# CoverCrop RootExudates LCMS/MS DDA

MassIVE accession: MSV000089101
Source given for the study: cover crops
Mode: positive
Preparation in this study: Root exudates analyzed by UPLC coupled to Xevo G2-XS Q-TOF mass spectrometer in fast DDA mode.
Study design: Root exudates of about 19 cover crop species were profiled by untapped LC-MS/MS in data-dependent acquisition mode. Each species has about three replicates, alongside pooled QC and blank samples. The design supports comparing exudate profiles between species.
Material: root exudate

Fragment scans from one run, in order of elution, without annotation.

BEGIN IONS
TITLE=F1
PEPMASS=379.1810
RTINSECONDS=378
379.1758 999
361.1997 832
321.2038 806
319.1863 785
291.1927 642
317.2110 559
298.1811 514
261.1498 342
321.1695 341
291.2066 326
335.2210 279
235.1321 253
251.1335 199
261.1392 194
261.1585 184
292.1987 176
322.2070 167
318.2147 148
321.1299 136
291.1616 130
139.0417 128
333.2104 128
112.1122 115
205.1254 110
301.1973 109
320.1944 107
121.0417 103
362.2025 102
END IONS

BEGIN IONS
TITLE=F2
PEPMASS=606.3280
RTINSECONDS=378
589.2835 999
369.1904 966
337.1843 895
588.2849 887
588.3105 745
488.2426 714
556.4205 714
432.2780 660
448.2263 620
495.7919 605
563.3525 605
473.2220 573
222.1530 557
440.2353 550
265.0989 496
589.2463 495
481.2659 487
374.1830 480
491.2605 463
508.2479 463
589.3059 463
561.2905 456
333.1504 448
547.2811 448
522.2874 440
356.2670 432
379.1683 424
590.3105 408
END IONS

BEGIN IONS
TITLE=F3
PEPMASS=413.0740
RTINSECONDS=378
149.0232 999
373.2097 194
396.1862 191
207.0630 188
331.2075 184
251.1638 173
149.0336 162
332.2306 143
377.2233 139
261.1369 123
146.0585 122
353.1965 116
395.2376 115
332.2006 112
355.0875 112
297.0523 107
114.0898 102
373.1646 102
395.1595 99
222.0844 98
338.1713 90
396.2912 88
227.0901 87
292.2066 87
358.1624 87
277.0497 83
182.1596 82
371.0943 82
END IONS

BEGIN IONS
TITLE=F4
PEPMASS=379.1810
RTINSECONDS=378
321.2037 999
361.1978 737
261.1465 554
291.1945 550
319.1931 498
317.2131 373
321.1714 326
361.2122 273
322.2090 239
298.1777 181
236.1379 137
362.2188 134
277.1748 132
303.1994 132
251.1267 116
301.1870 115
235.1348 112
291.2118 108
362.1913 104
263.1679 98
291.1593 98
318.2267 98
195.1044 95
121.0402 94
262.1512 89
307.1866 86
335.1845 83
193.0847 81
END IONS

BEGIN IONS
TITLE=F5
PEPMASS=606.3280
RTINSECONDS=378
369.1969 999
304.1638 621
233.0917 538
349.2301 519
381.2043 500
444.3129 500
540.4208 500
521.3437 493
112.1090 491
395.2532 455
168.1184 448
589.3718 434
363.1493 423
123.0859 410
443.1798 403
155.0734 397
588.2906 391
507.2646 381
464.2242 378
588.1644 378
417.3531 359
181.1491 352
589.3340 352
542.3218 346
589.2050 333
241.1595 320
376.2564 320
112.1176 314
END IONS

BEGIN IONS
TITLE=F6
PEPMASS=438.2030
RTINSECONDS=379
397.1265 999
332.1880 191
398.1289 179
250.1087 122
112.1119 80
226.1433 77
91.0547 74
144.0656 51
105.0346 46
338.1408 41
END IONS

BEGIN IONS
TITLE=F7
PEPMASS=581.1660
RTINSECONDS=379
288.0762 999
341.0953 543
227.0575 352
280.0818 211
394.1155 206
289.0788 123
166.0410 87
112.1125 83
581.1682 57
280.0701 50
266.0600 47
369.2054 46
307.0495 45
279.0709 41
END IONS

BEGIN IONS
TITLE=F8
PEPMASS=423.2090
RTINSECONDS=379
365.1898 999
112.1129 955
335.2245 824
405.2269 757
365.2070 637
361.2357 526
363.1853 492
237.1102 421
365.2305 375
406.3490 374
279.1568 363
406.2299 349
221.1134 336
112.1200 294
149.0235 283
351.1814 276
382.1680 266
363.2123 260
198.0791 244
406.2158 242
335.1954 219
366.2030 217
114.0922 198
341.1884 191
195.1020 180
405.2445 177
406.3273 176
277.1435 173
END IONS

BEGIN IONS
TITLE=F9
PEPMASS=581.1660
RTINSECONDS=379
288.0747 999
227.0618 390
341.0927 360
564.3140 208
112.1106 180
227.0514 132
207.0611 117
368.6933 111
521.3139 107
351.2624 102
266.0712 101
563.2986 100
228.0440 97
228.1652 95
369.2072 95
437.3510 92
506.3188 91
353.2119 87
113.0670 85
432.7595 84
417.6563 83
207.0837 79
564.3323 79
493.3267 77
341.1151 76
564.3570 72
228.0654 71
251.0962 70
END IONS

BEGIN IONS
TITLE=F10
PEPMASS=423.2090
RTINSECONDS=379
365.1964 999
112.1127 523
335.2173 340
361.2306 310
405.2330 292
114.0985 262
251.1246 225
207.0740 210
405.2176 191
406.3260 190
406.2376 170
363.2058 170
295.1611 166
382.1991 156
365.2308 152
293.1765 151
405.1871 150
382.1533 147
366.2019 143
347.1880 137
342.1555 133
377.2220 128
379.2379 126
237.1127 125
279.1551 116
387.2307 113
364.2177 112
340.1942 109
END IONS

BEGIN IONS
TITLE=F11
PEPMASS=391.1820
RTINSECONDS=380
333.1706 999
310.2420 709
373.2023 396
280.1750 245
253.1093 210
195.0669 166
223.0975 142
303.1995 141
334.1732 140
112.1124 125
247.1360 122
351.1831 122
345.1941 118
281.1754 109
124.1101 108
292.2304 100
303.1864 98
350.1502 97
221.1068 94
329.2057 94
347.2286 92
292.1888 81
161.0974 81
123.0866 77
373.2518 76
167.1117 75
91.0583 75
265.1164 73
END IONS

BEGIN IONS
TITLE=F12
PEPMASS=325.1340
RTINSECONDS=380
308.2061 999
243.1507 846
147.1255 820
244.1734 802
145.1134 726
308.1940 685
269.1360 663
267.0762 555
178.1294 461
163.0735 454
112.1201 429
294.1449 423
107.0862 410
121.0992 410
175.1525 410
163.1167 408
280.2314 404
137.0988 391
136.0789 379
261.1474 379
92.0658 372
147.0508 372
112.0995 366
212.0795 366
252.1467 360
215.1401 353
232.0780 353
267.1982 353
END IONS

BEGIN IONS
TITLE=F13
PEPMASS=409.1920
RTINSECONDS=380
369.1935 999
333.1745 461
351.1890 455
351.2133 387
251.0953 340
211.0634 265
223.1015 224
333.1866 203
296.2187 180
391.2110 174
409.1882 173
391.2564 163
349.2065 150
251.1062 140
392.3170 131
337.1640 106
391.2363 93
95.0996 91
126.1270 90
224.1987 90
112.1082 80
112.1152 77
347.2493 77
352.2185 76
328.2350 75
221.0919 75
278.2116 74
310.2321 73
END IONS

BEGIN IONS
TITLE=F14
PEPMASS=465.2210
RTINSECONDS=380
317.1936 999
407.2531 467
112.1120 353
407.2355 264
349.1323 260
447.2292 260
407.2108 237
405.2270 210
201.1091 150
447.3331 141
447.2607 132
121.0444 130
447.1857 127
391.2196 126
406.2411 122
447.2782 118
249.1752 116
407.1953 115
323.1829 113
318.2060 110
365.2249 108
159.1162 107
356.2474 105
366.2520 104
273.2396 99
348.2073 95
405.1892 94
322.6853 93
END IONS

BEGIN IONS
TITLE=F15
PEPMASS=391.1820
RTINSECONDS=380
310.2400 999
333.1720 916
351.1955 437
280.1700 342
373.1949 264
124.1116 201
292.2283 156
149.0292 136
374.3193 131
331.1595 128
112.1157 113
261.1143 108
309.1535 106
347.2201 105
223.0887 104
303.1876 104
303.2000 103
253.1131 102
345.2026 101
309.2190 100
149.0201 94
304.1938 92
114.0906 90
179.0840 89
334.1744 86
363.2104 84
374.2756 84
291.1659 82
END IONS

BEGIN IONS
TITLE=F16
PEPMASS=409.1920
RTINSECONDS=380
369.1963 999
333.1769 499
251.0964 491
211.0656 384
351.1805 342
112.1134 249
351.2239 195
349.1967 145
296.2217 143
224.1994 114
322.3076 111
310.1917 100
391.2086 99
293.2119 96
321.2425 93
328.2513 91
270.2134 90
254.2160 87
392.3133 87
391.2501 82
349.2125 73
105.0790 70
392.2513 67
265.1479 66
328.2070 66
179.1251 65
115.0832 62
321.2106 62
END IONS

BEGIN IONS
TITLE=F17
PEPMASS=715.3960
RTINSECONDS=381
267.0696 999
385.1659 681
358.2031 591
367.1548 458
386.1706 380
385.1842 371
268.0697 205
387.1761 138
595.4388 117
245.0458 92
368.1575 89
350.1532 75
318.2319 74
366.1671 72
698.8493 72
698.2981 64
352.6800 61
669.2661 61
680.3727 60
697.3623 58
439.1675 56
653.5077 54
698.3587 54
551.2515 53
627.2111 53
573.2505 52
435.2813 51
565.1143 51
END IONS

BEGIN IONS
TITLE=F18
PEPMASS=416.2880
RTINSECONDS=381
201.1632 999
100.1125 312
416.2921 294
105.0334 148
335.2276 134
318.2187 127
207.0672 127
229.0419 120
251.1349 119
109.1057 111
105.0732 111
398.2940 96
334.2289 90
272.2112 89
334.1378 83
215.0997 82
109.1000 81
335.2477 76
318.2052 76
399.3034 75
95.0865 75
202.1710 75
171.0050 73
199.1434 73
271.2132 72
145.1010 71
149.0220 70
271.2007 70
END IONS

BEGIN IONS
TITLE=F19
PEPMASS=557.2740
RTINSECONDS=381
369.2031 999
207.0674 827
149.0236 782
100.1156 366
370.1982 338
539.3384 333
112.1092 297
250.1232 287
392.1703 279
398.1818 274
251.0961 254
337.2176 239
260.1325 236
541.2564 233
213.1619 223
411.0481 198
316.1946 195
414.1457 195
207.0543 190
377.1624 180
244.1989 175
249.1293 175
355.0866 165
434.3937 162
539.3162 155
204.1098 155
171.0991 150
229.0481 150
END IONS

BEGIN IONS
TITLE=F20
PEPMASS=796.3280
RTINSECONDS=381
269.0942 999
515.2305 523
560.2446 267
550.1926 160
516.2378 153
416.1625 145
560.2677 142
449.1492 133
796.3192 104
561.2482 102
561.2648 98
207.0670 96
270.0970 83
532.1838 67
679.2498 65
416.1943 62
768.3470 60
551.2000 55
769.3470 53
533.1924 52
270.1099 51
780.0670 47
779.3281 44
398.1452 42
END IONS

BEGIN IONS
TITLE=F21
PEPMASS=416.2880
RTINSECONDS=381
201.1663 999
229.0480 567
100.1110 421
271.2049 302
202.1679 279
105.0340 270
109.0988 218
131.0887 218
155.0827 200
334.2349 197
399.1782 187
171.0085 182
112.1103 177
318.2055 177
335.1850 177
172.1342 175
292.2396 161
334.1754 161
138.0923 160
332.2291 149
149.0291 148
231.1140 142
95.0878 135
135.0781 130
114.0927 128
335.2232 125
398.2780 125
119.0828 123
END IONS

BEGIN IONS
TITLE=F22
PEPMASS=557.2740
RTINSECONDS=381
369.1936 999
207.0652 653
149.0280 616
540.3361 465
207.0764 307
149.0188 247
112.1189 244
457.6940 243
351.1786 238
256.1092 223
112.1135 206
273.0980 205
211.0998 203
539.3119 200
208.0695 198
346.2563 195
396.3098 190
136.1261 188
357.6606 183
539.3306 182
121.0319 178
295.2169 175
484.2688 173
540.2932 170
514.7936 160
374.6707 158
522.3833 158
352.1884 153
END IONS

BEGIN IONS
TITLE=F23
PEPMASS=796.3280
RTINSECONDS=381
269.0948 999
780.0778 489
515.2297 396
560.2564 363
207.0641 265
449.1535 175
561.2554 153
515.2476 148
416.1694 147
778.3316 146
550.1988 139
516.2529 133
780.1072 124
270.0963 123
450.1617 106
769.3331 84
779.3185 82
251.0853 81
516.2327 75
225.0659 74
632.0777 70
679.2703 68
768.3269 65
532.1752 53
788.9771 50
679.2479 49
497.2214 48
568.7726 48
END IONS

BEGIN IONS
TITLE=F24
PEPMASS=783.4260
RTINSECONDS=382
783.4350 999
207.0673 33
411.0368 18
411.0513 14
322.1283 9
625.4922 9
412.0641 8
112.1100 8
299.1417 8
727.8131 8
352.9929 7
668.4663 7
602.0262 7
777.3207 7
419.7971 7
413.1801 6
617.1003 6
685.3006 6
766.2733 6
395.1187 6
433.2395 6
766.1005 5
766.2396 5
560.0569 5
208.0701 5
378.1351 5
766.4263 5
END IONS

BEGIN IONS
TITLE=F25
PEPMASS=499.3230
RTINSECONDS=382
499.3287 999
103.0783 823
147.1088 327
112.1136 250
229.0485 182
149.0306 176
111.1256 157
287.1816 154
133.0856 136
482.2765 134
115.0838 133
234.1132 132
418.2117 132
368.7225 124
89.0591 124
417.2337 120
123.0816 117
276.2192 117
294.2292 115
482.3241 112
492.3757 112
112.1211 112
217.1081 110
101.0552 109
117.0545 108
434.3424 104
482.2114 104
265.1091 101
END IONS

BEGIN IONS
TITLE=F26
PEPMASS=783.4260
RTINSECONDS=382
783.4335 999
112.1146 30
570.3248 24
612.2085 22
411.0393 22
582.8196 21
250.1014 20
771.4236 20
559.0507 20
700.2153 19
486.0275 18
765.3635 18
767.3586 17
453.2424 17
183.1623 16
617.0903 15
766.3882 15
765.4603 14
289.1177 14
469.3011 14
482.1682 14
538.2419 14
431.1950 13
416.2579 13
425.2526 13
618.3316 13
753.3250 13
766.3178 13
END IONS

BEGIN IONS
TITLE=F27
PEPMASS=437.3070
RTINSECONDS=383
355.2608 999
337.2523 911
319.2394 841
265.0415 780
112.1125 750
419.3230 561
349.2505 386
355.2745 353
135.0800 341
237.1572 340
337.2379 323
419.3387 303
208.9798 251
397.1359 251
375.2545 249
420.3505 245
419.2794 235
379.1815 234
379.2174 230
420.2791 226
419.2531 217
420.2484 215
207.1123 213
296.2168 209
308.1757 205
338.2458 184
419.2101 184
420.3171 184
END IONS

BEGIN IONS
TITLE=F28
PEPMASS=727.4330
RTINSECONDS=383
609.1995 999
355.2152 851
569.1661 788
542.1428 584
688.2057 425
467.2709 401
570.1719 318
END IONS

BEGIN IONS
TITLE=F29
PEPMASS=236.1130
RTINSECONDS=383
221.1209 999
206.0968 128
222.1251 117
220.1115 55
165.0710 43
234.1302 43
END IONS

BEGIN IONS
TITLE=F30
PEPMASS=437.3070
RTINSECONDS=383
265.0418 999
112.1129 690
208.9800 434
379.2126 393
265.0323 360
319.2414 355
355.2584 348
419.3266 341
349.2357 296
337.2473 270
235.1348 204
420.2106 187
337.2593 185
321.1074 178
113.1198 176
419.2319 170
309.1736 164
377.2336 158
397.1186 140
265.1000 139
351.1920 137
319.2114 135
375.2606 131
365.1961 125
419.2505 123
349.1922 121
109.1042 106
420.3389 105
END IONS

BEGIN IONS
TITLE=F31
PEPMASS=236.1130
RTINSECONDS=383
221.1213 999
220.1115 176
222.1212 84
206.1002 46
234.1257 45
END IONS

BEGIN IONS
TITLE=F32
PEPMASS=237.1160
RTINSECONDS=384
222.1233 999
221.1127 148
223.1249 121
208.1116 106
221.1227 104
119.0890 100
133.0665 96
135.1198 96
121.1058 95
111.0820 93
127.0789 83
219.1501 80
191.1519 79
223.1376 76
207.0988 72
181.0899 64
168.0789 63
220.1089 63
145.0963 61
109.1001 58
165.0701 58
163.1482 57
107.0896 56
108.0999 52
123.0783 52
209.1194 52
182.1004 51
161.1335 50
END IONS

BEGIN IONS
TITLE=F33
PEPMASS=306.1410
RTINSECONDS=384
148.0397 999
230.1188 407
133.0298 144
166.0531 59
120.0444 56
231.1232 55
149.0450 43
END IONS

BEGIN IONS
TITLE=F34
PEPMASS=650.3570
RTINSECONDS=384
140.0728 999
341.2568 828
568.2308 726
538.4132 704
633.3601 692
636.8269 681
369.2143 658
112.1112 613
221.1739 590
428.1758 590
312.1627 579
633.4227 579
370.1260 567
632.4264 567
87.0599 556
203.0644 556
607.3002 545
488.2075 533
247.1714 522
618.9021 522
598.3355 511
133.0870 500
642.8471 488
621.3771 477
590.9750 466
637.8302 466
565.3598 454
584.9395 454
END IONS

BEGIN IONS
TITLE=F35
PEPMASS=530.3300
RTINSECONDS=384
87.0427 999
101.0607 591
87.0476 548
117.0557 454
513.2411 275
406.0090 267
487.8442 267
133.0858 262
112.1136 220
448.2187 215
131.0690 207
153.0958 207
135.0765 206
209.1195 193
467.0689 189
304.7349 182
513.1826 174
105.0365 169
431.2602 166
513.3390 161
424.8221 158
472.8026 158
114.0879 156
86.0971 153
88.0450 150
305.1183 150
348.2625 150
239.1305 145
END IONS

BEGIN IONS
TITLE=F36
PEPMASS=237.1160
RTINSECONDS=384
222.1246 999
223.1479 214
181.0657 200
221.1190 193
223.1359 193
121.0685 191
201.1168 162
209.1232 136
210.1190 118
137.1040 117
221.1296 108
181.1058 107
208.1107 101
152.0632 89
173.1434 85
144.0920 82
194.0960 81
163.1224 80
114.1309 78
132.9987 78
81.0490 77
93.0724 71
97.0667 71
145.1024 69
208.1202 68
183.1113 66
150.0890 64
209.1115 60
END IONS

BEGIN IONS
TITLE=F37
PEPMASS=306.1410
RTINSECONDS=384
148.0402 999
230.1175 461
133.0291 179
120.0468 56
231.1218 55
149.0435 49
166.0473 48
END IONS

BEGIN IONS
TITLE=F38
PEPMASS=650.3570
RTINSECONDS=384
551.3478 999
632.3007 796
634.3342 796
100.1168 728
633.3875 679
182.0947 602
600.7684 602
544.2646 573
589.3206 573
445.2387 563
471.0174 563
501.3211 563
265.1425 534
628.4173 534
633.3517 524
421.1925 514
627.1841 514
184.0778 505
286.1541 505
293.1651 476
592.9059 476
369.2030 468
539.3489 456
351.1895 436
521.1598 436
529.6075 427
406.1647 417
431.2673 417
END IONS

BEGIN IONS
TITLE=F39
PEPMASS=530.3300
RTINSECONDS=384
87.0442 999
112.1179 394
103.0451 285
101.0605 284
131.0749 226
87.0531 224
513.3293 211
293.1779 189
459.3111 178
112.1108 172
228.1666 163
481.2400 156
512.3372 149
144.0935 147
265.1846 145
249.1290 141
147.1025 130
135.0859 128
421.3246 128
102.0711 125
448.2699 123
308.1880 113
419.2551 110
347.1519 108
431.1738 108
427.7163 106
236.1563 105
401.2656 105
END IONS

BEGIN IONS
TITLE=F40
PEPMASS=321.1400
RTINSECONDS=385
303.2440 999
263.1652 552
263.1262 400
249.1506 389
240.1409 353
243.1098 309
143.0851 245
304.2504 242
129.0762 223
245.0941 223
105.0714 221
245.1619 221
81.0739 216
181.1188 216
95.0624 209
137.1024 204
109.1063 199
222.1254 189
205.0835 187
134.0679 169
303.1570 167
321.1369 166
304.2255 159
177.1770 157
121.0674 155
193.0895 155
113.0638 155
133.1105 152
END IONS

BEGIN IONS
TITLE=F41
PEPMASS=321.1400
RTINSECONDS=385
123.0806 999
177.1011 983
303.2415 871
95.0597 832
125.1024 807
263.1637 800
233.1567 717
240.1358 710
97.0685 653
249.1474 629
105.0734 602
137.0656 589
163.0727 564
209.0870 557
117.0736 551
250.0954 493
289.1508 487
157.1125 474
112.1167 467
277.1857 467
304.1661 435
137.0991 410
133.1026 399
93.0742 397
114.0890 391
178.1091 391
107.0836 384
193.0790 378
END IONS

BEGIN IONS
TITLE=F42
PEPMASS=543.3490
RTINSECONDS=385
543.3413 999
103.0770 460
89.0574 281
133.0861 209
112.1120 193
147.1007 186
101.0625 141
126.1294 113
526.3033 103
526.1921 101
428.2223 92
525.3033 86
87.0467 79
333.1893 78
435.2354 69
526.3247 64
367.1992 63
123.0806 63
197.0836 63
215.1349 63
274.2079 63
512.7647 63
412.3111 62
410.6997 60
477.7545 60
209.1766 59
525.3726 59
173.0937 55
END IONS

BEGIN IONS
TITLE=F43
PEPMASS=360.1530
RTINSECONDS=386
189.0919 999
187.0755 963
217.0870 687
161.0970 426
159.0849 420
215.0700 350
242.0842 331
83.0867 278
199.0759 270
159.0761 222
171.0804 217
278.2188 196
121.0285 188
214.0959 181
214.0862 174
232.0986 153
173.0983 146
260.2029 145
260.0937 144
218.0845 122
107.0494 109
160.0824 100
145.0676 96
166.0512 93
123.0801 92
243.0757 91
147.0835 90
261.1976 85
END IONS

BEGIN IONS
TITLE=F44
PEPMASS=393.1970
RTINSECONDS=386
335.1816 999
335.1963 813
112.1113 370
311.2428 252
237.1108 227
375.2229 218
336.1996 175
305.2236 155
231.1411 149
375.2358 133
333.1741 116
135.0806 114
305.2135 107
189.1539 101
333.1601 98
216.1993 94
331.2353 94
177.0902 93
292.2424 93
305.1786 92
375.2056 92
312.2528 92
334.1838 90
277.1463 89
336.1841 88
376.2504 85
276.2060 85
235.1390 79
END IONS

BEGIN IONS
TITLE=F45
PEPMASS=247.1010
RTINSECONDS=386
119.0863 999
160.1139 649
133.1021 623
121.0692 513
147.1285 482
165.1382 482
134.0990 446
124.0851 440
131.0880 432
159.1229 429
191.0843 288
217.1954 288
91.0634 262
218.1105 256
165.0307 241
197.1293 241
172.1221 236
220.1147 236
192.1156 230
109.0996 225
162.1235 225
91.0548 220
190.1469 215
123.0778 209
149.0979 209
187.1404 209
144.0893 204
166.0522 204
END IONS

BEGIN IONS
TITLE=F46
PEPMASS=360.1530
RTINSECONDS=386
187.0763 999
189.0889 520
159.0808 511
215.0717 505
161.0981 446
121.0282 430
217.0847 392
242.0884 373
187.0850 361
189.1008 299
171.0806 247
214.0870 239
126.1298 236
83.0865 187
95.0518 158
260.0993 144
303.1572 133
145.1021 129
279.1547 117
217.0975 114
147.0813 111
221.1181 101
232.0980 99
111.0439 99
278.2058 99
133.0637 97
261.1426 93
159.0446 90
END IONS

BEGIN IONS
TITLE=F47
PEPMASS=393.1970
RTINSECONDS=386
335.1835 999
375.2091 132
294.2492 118
112.1126 106
312.2567 80
237.1196 80
375.2260 72
149.0961 61
179.0698 61
376.2141 52
311.2272 52
287.2028 51
347.2251 45
333.1609 44
303.2105 44
312.2281 43
353.1691 43
236.2112 42
237.1076 42
335.2151 42
376.1979 41
276.1038 41
END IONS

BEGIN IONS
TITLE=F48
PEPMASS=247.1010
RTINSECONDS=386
159.1183 999
166.1632 895
105.0738 753
79.0574 718
165.1422 718
151.0862 691
169.1017 603
134.1014 594
162.1386 470
175.1363 470
133.1078 467
174.0988 462
106.0719 461
136.1172 443
134.0909 434
149.0257 434
121.0922 425
174.1098 424
117.0679 417
115.0557 408
118.0358 390
83.0641 381
119.0847 363
145.0993 363
165.1073 363
130.0747 354
189.1335 342
191.0784 328
END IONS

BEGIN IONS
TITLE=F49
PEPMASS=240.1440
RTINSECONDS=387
210.1282 999
211.1335 136
196.1194 129
224.1439 123
238.1619 95
185.1287 88
170.0986 86
182.1033 79
184.1128 69
225.1468 42
142.0836 41
225.1561 41
END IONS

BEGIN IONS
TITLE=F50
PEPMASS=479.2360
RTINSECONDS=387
462.2658 999
254.2209 547
391.2513 518
461.3052 510
112.1085 497
421.2223 482
151.1224 473
100.1118 452
461.2696 452
471.3472 395
462.3651 384
290.1648 370
149.0222 350
121.1003 345
207.0628 329
422.2534 321
397.2100 296
213.0605 292
253.1159 292
207.0740 288
249.1790 288
386.2544 284
397.2812 278
380.1833 275
439.1011 267
421.2375 261
419.2291 251
123.0824 247
END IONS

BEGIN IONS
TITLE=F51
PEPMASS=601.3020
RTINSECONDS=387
112.1100 999
502.2882 983
568.7643 917
584.3271 825
488.3994 794
117.0525 680
495.7779 647
419.2805 631
584.3610 557
584.2959 553
201.1221 549
526.2930 549
467.2602 539
583.2977 531
364.1379 524
575.3383 524
500.3186 516
520.2938 516
111.0867 492
411.2008 450
569.7256 426
END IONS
